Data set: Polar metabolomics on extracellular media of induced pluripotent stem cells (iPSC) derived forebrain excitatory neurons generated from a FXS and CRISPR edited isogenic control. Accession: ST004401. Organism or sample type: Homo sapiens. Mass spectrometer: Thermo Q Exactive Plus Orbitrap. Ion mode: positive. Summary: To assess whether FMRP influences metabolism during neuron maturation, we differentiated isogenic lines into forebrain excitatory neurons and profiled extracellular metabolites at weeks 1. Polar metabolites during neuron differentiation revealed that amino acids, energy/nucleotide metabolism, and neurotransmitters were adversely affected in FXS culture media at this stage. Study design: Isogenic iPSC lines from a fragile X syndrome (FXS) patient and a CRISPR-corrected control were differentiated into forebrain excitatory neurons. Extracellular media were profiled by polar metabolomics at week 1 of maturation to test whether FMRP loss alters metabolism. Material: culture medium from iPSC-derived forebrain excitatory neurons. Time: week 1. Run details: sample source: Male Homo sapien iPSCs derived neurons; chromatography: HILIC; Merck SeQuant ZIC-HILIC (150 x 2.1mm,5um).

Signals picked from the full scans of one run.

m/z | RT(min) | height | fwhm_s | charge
233.124 | 10.91 | 3.2e4 | 54 | -
118.075 | 10.91 | 3.0e4 | 19 | -
153.066 | 10.91 | 2.8e4 | 35 | -
199.176 | 10.91 | 1.8e4 | 25 | -
262.888 | 10.93 | 1.9e5 | 22 | -
212.105 | 10.93 | 6.3e4 | 23 | -
120.091 | 10.93 | 5.6e4 | 76 | -
281.920 | 10.93 | 5.5e4 | 20 | -
214.082 | 10.93 | 3.7e4 | 15 | -
203.998 | 10.93 | 2.3e4 | 19 | -
480.792 | 10.96 | 3.1e4 | 16 | -
283.165 | 10.96 | 2.7e4 | 39 | -
310.952 | 10.96 | 2.4e4 | 12 | -
176.092 | 10.96 | 2.2e4 | 18 | -
198.088 | 10.96 | 2.1e4 | 7 | -
286.237 | 10.96 | 2.1e4 | 12 | -
315.908 | 10.96 | 2.0e4 | 16 | -
113.060 | 10.96 | 2.0e4 | 12 | -
292.942 | 10.98 | 1.2e5 | 18 | -
470.881 | 10.98 | 6.5e4 | 13 | -
396.913 | 10.98 | 6.4e4 | 18 | -
212.087 | 10.98 | 5.5e4 | 23 | -
371.864 | 10.98 | 4.5e4 | 15 | -
220.916 | 10.98 | 3.9e4 | 12 | -
417.846 | 10.98 | 3.9e4 | 19 | -
240.906 | 10.98 | 2.6e4 | 10 | -
160.116 | 10.98 | 2.4e4 | 37 | -
182.085 | 11.01 | 9.4e4 | 18 | -
465.925 | 11.01 | 5.9e4 | 10 | -
166.014 | 11.01 | 4.1e4 | 20 | -
188.129 | 11.01 | 3.9e4 | 61 | -
290.072 | 11.01 | 3.5e4 | 7 | -
252.977 | 11.01 | 2.9e4 | 9 | -
228.123 | 11.01 | 2.9e4 | 28 | -
309.964 | 11.01 | 2.5e4 | 13 | -
209.165 | 11.01 | 2.4e4 | 22 | -
496.769 | 11.01 | 2.3e4 | 12 | -
203.107 | 11.01 | 2.1e4 | 32 | -
111.094 | 11.01 | 1.8e4 | 15 | -
684.203 | 11.01 | 1.6e4 | 15 | -
276.964 | 11.03 | 8.7e4 | 16 | -
481.903 | 11.03 | 3.5e4 | 10 | -
486.858 | 11.03 | 3.3e4 | 10 | -
368.942 | 11.03 | 3.1e4 | 10 | -
204.994 | 11.03 | 2.8e4 | 23 | -
203.184 | 11.03 | 2.7e4 | 83 | -
294.975 | 11.03 | 2.4e4 | 10 | -
170.065 | 11.03 | 2.3e4 | 16 | -
373.898 | 11.03 | 2.2e4 | 12 | -
188.107 | 11.03 | 1.9e4 | 18 | -
168.065 | 11.03 | 1.8e4 | 19 | -
212.084 | 11.05 | 6.4e4 | 25 | -
366.909 | 11.05 | 5.5e4 | 12 | -
350.931 | 11.05 | 4.6e4 | 13 | -
475.836 | 11.05 | 4.4e4 | 15 | -
190.071 | 11.05 | 4.2e4 | 12 | -
391.958 | 11.05 | 3.6e4 | 12 | -
202.108 | 11.05 | 3.2e4 | 121 | -
169.072 | 11.05 | 2.6e4 | 37 | -
200.165 | 11.05 | 2.2e4 | 22 | -
188.092 | 11.05 | 2.1e4 | 16 | -
174.076 | 11.08 | 1.4e5 | 16 | -
118.082 | 11.08 | 8.9e4 | 19 | -
198.080 | 11.08 | 6.8e4 | 19 | -
285.964 | 11.08 | 4.9e4 | 16 | -
189.123 | 11.08 | 2.7e4 | 45 | -
412.891 | 11.08 | 2.5e4 | 10 | -
355.887 | 11.08 | 2.5e4 | 9 | -
185.128 | 11.08 | 2.4e4 | 6 | -
491.813 | 11.08 | 2.4e4 | 9 | -
234.149 | 11.08 | 2.2e4 | 34 | -
585.874 | 11.08 | 2.1e4 | 9 | -
144.934 | 11.08 | 2.0e4 | 10 | -
186.149 | 11.08 | 1.9e4 | 26 | -
142.939 | 11.10 | 3.4e5 | 23 | -
221.008 | 11.10 | 7.0e4 | 26 | -
401.869 | 11.10 | 6.5e4 | 19 | -
382.837 | 11.10 | 5.2e4 | 20 | -
338.924 | 11.10 | 4.3e4 | 19 | -
154.053 | 11.10 | 3.3e4 | 15 | -
257.932 | 11.10 | 2.7e4 | 13 | -
112.040 | 11.10 | 2.7e4 | 20 | -
107.071 | 11.10 | 2.7e4 | 58 | -
236.947 | 11.10 | 2.4e4 | 18 | -
212.165 | 11.10 | 2.3e4 | 31 | -
118.099 | 11.10 | 2.3e4 | 19 | -
170.129 | 11.10 | 2.2e4 | 18 | -
195.113 | 11.10 | 2.0e4 | 16 | -
161.111 | 11.10 | 1.7e4 | 7 | -
83.061 | 11.13 | 3.1e5 | 67 | -
218.975 | 11.13 | 1.5e5 | 25 | -
297.897 | 11.13 | 9.0e4 | 20 | -
236.985 | 11.13 | 5.4e4 | 23 | -
284.870 | 11.13 | 4.1e4 | 13 | -
209.128 | 11.13 | 3.4e4 | 79 | -
167.081 | 11.13 | 2.3e4 | 16 | -
150.128 | 11.13 | 1.8e4 | 15 | -
202.997 | 11.15 | 2.0e5 | 26 | -
358.233 | 11.15 | 3.7e4 | 7 | -
120.092 | 11.15 | 3.5e4 | 15 | -
319.879 | 11.15 | 3.3e4 | 9 | -
325.884 | 11.15 | 3.0e4 | 6 | -
199.930 | 11.15 | 2.7e4 | 7 | -
326.280 | 11.15 | 2.4e4 | 10 | -
224.979 | 11.18 | 1.5e5 | 12 | -
164.128 | 11.18 | 8.1e4 | 22 | -
303.902 | 11.18 | 4.5e4 | 7 | -
106.053 | 11.18 | 2.9e4 | 25 | -
118.074 | 11.18 | 2.8e4 | 15 | -
159.100 | 11.18 | 2.2e4 | 32 | -
275.175 | 11.18 | 1.9e4 | 15 | -
164.921 | 11.20 | 1.9e5 | 13 | -
223.945 | 11.20 | 9.6e4 | 10 | -
240.957 | 11.20 | 9.2e4 | 10 | -
239.923 | 11.20 | 7.1e4 | 10 | -
398.265 | 11.20 | 2.0e4 | 15 | -
115.054 | 11.20 | 1.9e4 | 19 | -
222.911 | 11.22 | 4.7e4 | 10 | -
257.920 | 11.22 | 2.8e4 | 10 | -
134.081 | 11.22 | 2.7e4 | 31 | -
81.070 | 11.22 | 2.3e4 | 34 | -
200.201 | 11.22 | 1.8e4 | 7 | -
204.913 | 11.25 | 4.1e4 | 13 | -
238.888 | 11.25 | 3.8e4 | 12 | -
123.081 | 11.25 | 2.8e4 | 51 | -
176.092 | 11.27 | 2.7e4 | 13 | -
118.093 | 11.27 | 2.6e4 | 20 | -
324.217 | 11.27 | 2.1e4 | 16 | -
104.071 | 11.30 | 3.7e5 | 19 | -
316.188 | 11.30 | 1.8e4 | 13 | -
200.041 | 11.32 | 3.5e4 | 41 | -
213.123 | 11.32 | 2.6e4 | 22 | -
170.925 | 11.32 | 2.6e4 | 26 | -
77.071 | 11.32 | 2.4e4 | 56 | -
119.049 | 11.32 | 2.2e4 | 34 | -
240.108 | 11.32 | 2.0e4 | 15 | -
251.989 | 11.32 | 1.8e4 | 7 | -
141.051 | 11.35 | 2.8e5 | 67 | -
268.893 | 11.35 | 3.9e4 | 71 | -
194.940 | 11.35 | 3.1e4 | 73 | -
182.032 | 11.35 | 2.7e4 | 29 | -
113.060 | 11.35 | 2.4e4 | 15 | -
192.102 | 11.35 | 2.2e4 | 39 | -
198.007 | 11.35 | 2.1e4 | 19 | -
181.097 | 11.35 | 2.0e4 | 16 | -
164.082 | 11.35 | 2.0e4 | 18 | -
147.055 | 11.35 | 1.6e4 | 13 | -
251.096 | 11.37 | 2.2e4 | 15 | -
195.138 | 11.37 | 2.1e4 | 20 | -
144.927 | 11.40 | 5.9e4 | 79 | -
275.091 | 11.40 | 3.7e4 | 76 | -
232.169 | 11.40 | 2.1e4 | 36 | -
190.134 | 11.40 | 2.0e4 | 20 | -
227.102 | 11.42 | 2.8e4 | 38 | -
236.073 | 11.42 | 1.9e4 | 16 | -
107.049 | 11.42 | 1.9e4 | 19 | -
189.160 | 11.44 | 3.3e4 | 17 | -
156.981 | 11.44 | 2.9e4 | 67 | -
173.128 | 11.44 | 2.6e4 | 60 | -
167.107 | 11.44 | 2.3e4 | 32 | -
132.056 | 11.44 | 2.2e4 | 20 | -
292.908 | 11.44 | 2.2e4 | 12 | -
117.960 | 11.44 | 1.9e4 | 13 | -
171.959 | 11.47 | 5.2e4 | 76 | -
214.981 | 11.47 | 2.3e4 | 19 | -
222.921 | 11.47 | 2.2e4 | 16 | -
118.099 | 11.47 | 2.2e4 | 20 | -
104.037 | 11.47 | 2.0e4 | 15 | -
167.081 | 11.47 | 1.6e4 | 9 | -
118.082 | 11.49 | 8.2e4 | 45 | -
218.984 | 11.49 | 4.1e4 | 83 | -
183.028 | 11.49 | 3.2e4 | 70 | -
106.053 | 11.49 | 3.0e4 | 10 | -
158.137 | 11.49 | 2.4e4 | 46 | -
398.265 | 11.49 | 2.2e4 | 16 | -
108.056 | 11.49 | 1.9e4 | 25 | -
124.041 | 11.52 | 2.0e5 | 35 | -
94.045 | 11.52 | 4.2e4 | 10 | -
326.280 | 11.52 | 3.0e4 | 61 | -
218.039 | 11.52 | 2.3e4 | 16 | -
600.283 | 11.54 | 2.9e4 | 19 | -
148.087 | 11.54 | 2.7e4 | 54 | -
137.107 | 11.54 | 2.1e4 | 20 | -
167.093 | 11.54 | 2.1e4 | 19 | -
253.965 | 11.54 | 2.0e4 | 15 | -
74.077 | 11.54 | 1.9e4 | 12 | -
211.200 | 11.57 | 2.8e4 | 69 | -
88.079 | 11.57 | 2.4e4 | 9 | -
124.038 | 11.57 | 1.9e4 | 9 | -
166.975 | 11.57 | 1.9e4 | 22 | -
104.071 | 11.59 | 3.4e5 | 10 | -
182.085 | 11.59 | 9.6e4 | 6 | -
212.986 | 11.59 | 3.4e4 | 79 | -
154.053 | 11.59 | 3.4e4 | 9 | -
126.103 | 11.59 | 2.6e4 | 22 | -
187.108 | 11.59 | 2.5e4 | 23 | -
142.097 | 11.59 | 2.0e4 | 12 | -
179.997 | 11.59 | 2.0e4 | 26 | -
133.097 | 11.61 | 2.5e5 | 20 | -
142.948 | 11.61 | 5.1e4 | 80 | -
